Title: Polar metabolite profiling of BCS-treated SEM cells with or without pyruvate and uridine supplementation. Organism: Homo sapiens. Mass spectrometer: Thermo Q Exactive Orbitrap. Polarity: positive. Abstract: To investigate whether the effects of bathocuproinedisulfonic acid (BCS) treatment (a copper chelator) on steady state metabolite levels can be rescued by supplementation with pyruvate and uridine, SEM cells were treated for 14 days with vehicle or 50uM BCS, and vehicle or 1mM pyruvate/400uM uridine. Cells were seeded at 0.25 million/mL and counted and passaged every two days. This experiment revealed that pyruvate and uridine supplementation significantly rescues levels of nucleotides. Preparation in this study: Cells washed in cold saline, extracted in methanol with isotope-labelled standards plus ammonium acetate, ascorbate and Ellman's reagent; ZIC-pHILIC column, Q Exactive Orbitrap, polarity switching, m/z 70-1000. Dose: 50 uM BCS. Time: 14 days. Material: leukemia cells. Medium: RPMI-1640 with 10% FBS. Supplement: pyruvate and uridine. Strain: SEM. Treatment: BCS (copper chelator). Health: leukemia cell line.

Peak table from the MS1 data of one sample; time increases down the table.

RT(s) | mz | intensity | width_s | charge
446 | 207.123 | 4.5e4 | 57 | -
448 | 285.057 | 4.1e5 | 23 | 1
448 | 192.097 | 1.0e5 | 12 | -
448 | 440.102 | 5.9e4 | 18 | -
448 | 107.070 | 4.5e4 | 53 | -
448 | 199.132 | 4.0e4 | 29 | -
449 | 230.065 | 3.0e5 | 21 | -
449 | 308.132 | 1.4e5 | 26 | -
449 | 182.071 | 7.5e4 | 8 | -
449 | 199.071 | 6.8e4 | 14 | -
449 | 456.161 | 6.7e4 | 9 | -
449 | 239.063 | 5.6e4 | 6 | -
449 | 87.104 | 5.6e4 | 45 | -
449 | 127.089 | 4.5e4 | 9 | -
449 | 137.096 | 3.9e4 | 35 | -
451 | 444.148 | 5.7e5 | 11 | 1
451 | 189.123 | 3.0e5 | 12 | -
451 | 192.115 | 1.4e5 | 11 | -
451 | 118.065 | 1.2e5 | 14 | -
451 | 131.162 | 1.1e5 | 62 | -
451 | 227.054 | 6.5e4 | 21 | -
451 | 319.062 | 6.1e4 | 33 | -
451 | 431.382 | 5.1e4 | 38 | -
451 | 139.111 | 4.8e4 | 42 | -
452 | 119.049 | 5.3e5 | 11 | -
452 | 173.081 | 5.0e5 | 14 | -
452 | 147.044 | 4.4e5 | 12 | -
452 | 144.096 | 3.5e5 | 12 | -
452 | 137.079 | 2.8e5 | 12 | -
452 | 389.117 | 2.0e5 | 12 | -
452 | 129.091 | 1.5e5 | 12 | -
452 | 212.102 | 1.4e5 | 15 | -
452 | 155.070 | 1.2e5 | 23 | -
452 | 98.077 | 1.1e5 | 8 | -
452 | 150.076 | 1.0e5 | 18 | -
452 | 91.054 | 9.1e4 | 33 | -
452 | 301.030 | 9.1e4 | 20 | -
452 | 126.072 | 7.7e4 | 9 | -
452 | 114.072 | 7.7e4 | 11 | -
452 | 366.137 | 5.6e4 | 14 | -
